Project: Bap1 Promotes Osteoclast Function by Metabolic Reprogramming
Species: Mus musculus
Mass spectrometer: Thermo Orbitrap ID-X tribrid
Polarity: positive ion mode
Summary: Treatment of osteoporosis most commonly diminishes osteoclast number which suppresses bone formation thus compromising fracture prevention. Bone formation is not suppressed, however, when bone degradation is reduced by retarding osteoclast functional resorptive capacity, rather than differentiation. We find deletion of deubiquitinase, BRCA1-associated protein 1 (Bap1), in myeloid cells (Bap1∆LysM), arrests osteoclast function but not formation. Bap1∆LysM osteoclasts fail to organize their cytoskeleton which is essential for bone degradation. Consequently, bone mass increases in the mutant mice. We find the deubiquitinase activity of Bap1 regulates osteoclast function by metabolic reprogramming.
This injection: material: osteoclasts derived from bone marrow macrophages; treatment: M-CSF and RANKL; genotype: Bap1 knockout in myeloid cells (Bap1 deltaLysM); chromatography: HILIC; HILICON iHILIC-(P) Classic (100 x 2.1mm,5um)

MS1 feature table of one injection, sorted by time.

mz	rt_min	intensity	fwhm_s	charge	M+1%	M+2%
122.071	8.82	4.6e4	19	-	-	-
193.998	8.82	3.5e4	205	-	-	-
202.968	8.82	8.0e3	48	-	-	-
164.067	8.82	7.9e3	181	-	-	-
172.144	8.82	6.3e3	12	-	-	-
97.040	8.82	5.8e3	55	-	-	-
94.065	8.82	5.8e3	123	-	-	-
169.134	8.82	4.1e3	21	-	-	-
240.968	8.82	3.4e3	12	-	-	-
206.152	8.85	6.1e4	12	2	17	-
144.048	8.85	2.2e4	15	-	-	-
213.098	8.85	1.8e4	96	-	-	-
574.827	8.85	1.8e4	107	-	-	-
98.984	8.85	1.3e4	69	-	-	-
279.198	8.85	1.1e4	19	2	58	-
411.918	8.85	8.6e3	94	-	-	-
550.869	8.85	6.7e3	59	-	-	-
237.911	8.85	5.7e3	80	-	-	-
164.107	8.85	5.5e3	67	-	-	-
150.103	8.85	5.0e3	13	-	-	-
283.175	8.85	4.2e3	13	-	-	-
156.102	8.85	4.2e3	42	-	-	-
313.176	8.85	4.0e3	15	-	-	-
279.960	8.85	3.0e3	10	-	-	-
147.055	8.85	2.9e3	31	-	-	-
134.118	8.88	1.6e4	19	-	-	-
254.949	8.88	8.7e3	122	-	-	-
748.827	8.88	8.0e3	105	-	-	-
299.004	8.88	7.2e3	59	-	-	-
74.071	8.88	5.6e3	17	-	-	-
182.154	8.88	5.4e3	138	-	-	-
173.128	8.88	4.7e3	17	-	-	-
254.175	8.88	4.4e3	25	-	-	-
220.118	8.88	3.9e3	27	-	-	-
137.082	8.91	2.8e4	344	-	-	-
150.055	8.91	4.2e3	15	-	-	-
598.068	8.95	1.4e5	10	1	15	5
102.128	8.95	9.6e4	8	-	-	-
124.087	8.95	7.9e4	8	-	-	-
104.071	8.95	4.0e4	96	-	-	-
581.042	8.95	2.4e4	10	-	-	-
116.107	8.95	2.1e4	50	-	-	-
129.102	8.95	2.1e4	102	-	-	-
603.024	8.95	1.8e4	10	-	-	-
529.091	8.95	1.7e4	10	-	-	-
133.063	8.95	8.6e3	25	-	-	-
126.077	8.95	7.8e3	17	-	-	-
194.118	8.95	7.0e3	33	-	-	-
138.103	8.95	5.7e3	40	-	-	-
212.128	8.95	5.5e3	69	-	-	-
87.055	8.95	5.5e3	152	-	-	-
181.122	8.95	4.7e3	92	-	-	-
161.071	8.95	4.6e3	23	-	-	-
215.128	8.95	4.2e3	15	-	-	-
405.009	8.98	5.6e4	10	-	-	-
145.986	8.98	1.7e4	351	-	-	-
757.005	8.98	1.5e4	11	-	-	-
778.987	8.98	9.5e3	8	-	-	-
274.103	8.98	7.8e3	8	-	-	-
121.076	8.98	5.1e3	181	-	-	-
278.211	8.98	4.1e3	29	-	-	-
209.154	8.98	3.7e3	11	-	-	-
115.070	8.98	3.6e3	17	-	-	-
175.144	9.01	1.8e4	11	-	-	-
155.082	9.01	6.9e3	75	-	-	-
262.238	9.01	5.4e3	25	-	-	-
124.087	9.04	7.8e4	21	-	-	-
499.080	9.04	1.8e4	8	-	-	-
321.913	9.04	1.4e4	29	-	-	-
229.199	9.04	4.2e3	46	-	-	-
76.076	9.07	1.3e5	17	-	-	-
102.128	9.07	7.3e4	11	-	-	-
604.384	9.07	3.3e4	8	1	40	-
117.102	9.07	1.7e4	17	-	-	-
674.723	9.07	6.6e3	40	-	-	-
114.066	9.14	6.9e4	11	-	-	-
300.278	9.14	1.2e4	57	-	-	-
413.988	9.14	8.2e3	13	-	-	-
368.228	9.14	5.0e3	10	-	-	-
444.270	9.14	4.3e3	10	-	-	-
193.108	9.14	3.3e3	13	-	-	-
124.089	9.14	2.2e3	13	-	-	-
710.078	9.17	1.5e4	27	-	-	-
164.128	9.17	1.2e4	19	-	-	-
614.773	9.17	9.2e3	17	-	-	-
301.152	9.17	7.6e3	12	-	-	-
167.082	9.17	7.5e3	181	-	-	-
69.045	9.17	6.1e3	100	-	-	-
155.107	9.17	5.8e3	8	-	-	-
382.243	9.17	4.6e3	15	-	-	-
238.024	9.20	5.2e3	11	-	-	-
204.138	9.20	4.0e3	17	-	-	-
167.118	9.20	2.6e3	10	-	-	-
341.003	9.23	6.4e3	10	-	-	-
165.102	9.23	5.2e3	67	-	-	-
272.150	9.23	3.5e3	13	-	-	-
132.077	9.26	1.2e5	15	-	-	-
88.112	9.26	6.5e4	8	1	7	-
151.626	9.26	5.9e4	11	2	13	-
572.863	9.26	2.2e4	102	-	-	-
